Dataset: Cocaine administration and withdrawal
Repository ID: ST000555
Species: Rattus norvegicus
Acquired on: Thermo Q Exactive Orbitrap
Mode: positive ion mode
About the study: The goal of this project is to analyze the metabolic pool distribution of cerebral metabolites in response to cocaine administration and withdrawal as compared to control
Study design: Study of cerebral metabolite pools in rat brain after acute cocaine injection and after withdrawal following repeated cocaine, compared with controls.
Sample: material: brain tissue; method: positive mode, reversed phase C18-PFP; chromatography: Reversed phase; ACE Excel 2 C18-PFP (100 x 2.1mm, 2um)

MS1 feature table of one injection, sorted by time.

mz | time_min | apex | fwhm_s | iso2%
577.0 | 2.78 | 3.6e4 | 4 | -
866.7 | 2.78 | 3.3e4 | 6 | -
653.2 | 2.78 | 7.6e4 | 2 | -
816.2 | 2.78 | 6.1e4 | 2 | -
561.6 | 2.78 | 5.5e4 | 3 | -
470.3 | 2.78 | 3.8e4 | 4 | -
534.3 | 2.78 | 3.7e4 | 4 | -
557.7 | 2.78 | 3.6e4 | 5 | -
815.8 | 2.79 | 3.3e4 | 5 | -
562.3 | 2.79 | 7.8e4 | 2 | -
660.2 | 2.79 | 6.2e4 | 4 | -
800.2 | 2.79 | 5.4e4 | 3 | -
469.7 | 2.79 | 4.5e4 | 2 | -
567.4 | 2.79 | 3.4e4 | 5 | -
238.2 | 2.80 | 1.4e5 | 2 | -
739.3 | 2.80 | 1.1e5 | 2 | -
323.2 | 2.80 | 8.6e4 | 2 | -
301.4 | 2.80 | 5.3e4 | 2 | -
987.3 | 2.80 | 4.9e4 | 2 | -
619.1 | 2.80 | 4.6e4 | 4 | -
731.2 | 2.80 | 4.6e4 | 4 | -
240.2 | 2.80 | 4.4e4 | 2 | -
804.9 | 2.80 | 3.6e4 | 6 | -
969.7 | 2.81 | 1.3e5 | 6 | -
149.1 | 2.81 | 1.0e5 | 9 | -
537.1 | 2.81 | 1.0e5 | 3 | -
563.7 | 2.81 | 7.1e4 | 5 | -
928.3 | 2.81 | 6.2e4 | 4 | -
741.6 | 2.81 | 6.0e4 | 3 | -
746.1 | 2.81 | 5.3e4 | 3 | -
618.2 | 2.81 | 4.9e4 | 4 | -
165.1 | 2.81 | 4.6e4 | 16 | -
531.5 | 2.81 | 3.8e4 | 3 | -
714.6 | 2.81 | 3.7e4 | 4 | -
816.8 | 2.81 | 3.7e4 | 4 | -
869.9 | 2.81 | 3.2e4 | 4 | -
742.8 | 2.81 | 1.0e5 | 2 | -
536.1 | 2.81 | 6.2e4 | 3 | -
752.9 | 2.81 | 6.0e4 | 4 | -
321.3 | 2.81 | 5.1e4 | 2 | -
563.3 | 2.81 | 4.8e4 | 3 | -
861.2 | 2.81 | 4.0e4 | 7 | -
756.8 | 2.81 | 3.9e4 | 3 | -
763.9 | 2.81 | 3.9e4 | 3 | -
693.4 | 2.81 | 3.7e4 | 3 | -
178.1 | 2.82 | 1.1e5 | 2 | -
753.5 | 2.82 | 9.3e4 | 2 | -
161.1 | 2.82 | 8.3e4 | 3 | -
564.1 | 2.82 | 7.9e4 | 3 | -
602.6 | 2.82 | 7.5e4 | 4 | -
834.1 | 2.82 | 5.9e4 | 3 | -
780.4 | 2.82 | 5.3e4 | 4 | -
647.9 | 2.82 | 5.0e4 | 4 | -
604.0 | 2.82 | 4.3e4 | 3 | -
982.7 | 2.82 | 4.2e4 | 3 | -
775.3 | 2.82 | 3.9e4 | 3 | -
764.7 | 2.82 | 3.6e4 | 8 | -
628.0 | 2.82 | 3.4e4 | 5 | -
809.4 | 2.83 | 1.2e5 | 2 | -
803.5 | 2.83 | 8.0e4 | 3 | -
657.0 | 2.83 | 8.0e4 | 3 | -
371.1 | 2.83 | 5.3e4 | 2 | -
872.8 | 2.83 | 5.3e4 | 5 | -
745.7 | 2.83 | 4.4e4 | 4 | -
538.6 | 2.83 | 4.4e4 | 2 | -
882.3 | 2.83 | 3.6e4 | 3 | -
609.8 | 2.83 | 3.4e4 | 4 | -
600.7 | 2.83 | 3.4e4 | 4 | -
652.2 | 2.84 | 1.2e5 | 5 | -
522.0 | 2.84 | 7.4e4 | 3 | -
673.6 | 2.84 | 6.2e4 | 3 | -
257.2 | 2.84 | 5.1e4 | 3 | -
402.2 | 2.84 | 4.6e4 | 2 | -
950.6 | 2.84 | 4.4e4 | 5 | -
738.3 | 2.84 | 4.4e4 | 6 | -
392.8 | 2.84 | 4.3e4 | 4 | -
393.7 | 2.84 | 3.8e4 | 4 | -
234.1 | 2.84 | 3.7e4 | 5 | -
664.7 | 2.84 | 3.7e4 | 4 | -
716.5 | 2.84 | 3.5e4 | 2 | -
727.4 | 2.84 | 1.4e5 | 2 | -
574.6 | 2.84 | 9.0e4 | 3 | -
524.2 | 2.84 | 6.9e4 | 2 | -
454.3 | 2.84 | 6.4e4 | 3 | -
340.3 | 2.84 | 5.9e4 | 2 | -
733.4 | 2.84 | 5.6e4 | 2 | -
950.2 | 2.84 | 5.5e4 | 2 | -
873.9 | 2.84 | 5.0e4 | 2 | -
561.3 | 2.84 | 4.6e4 | 4 | -
665.4 | 2.84 | 3.7e4 | 4 | -
440.4 | 2.84 | 3.7e4 | 3 | -
647.4 | 2.84 | 3.6e4 | 3 | -
698.3 | 2.85 | 1.4e5 | 2 | -
673.0 | 2.85 | 1.3e5 | 2 | -
605.3 | 2.85 | 9.4e4 | 3 | -
897.0 | 2.85 | 6.2e4 | 3 | -
699.7 | 2.85 | 5.5e4 | 5 | -
430.4 | 2.85 | 4.4e4 | 2 | -
735.7 | 2.85 | 4.4e4 | 4 | -
610.3 | 2.85 | 4.3e4 | 3 | -
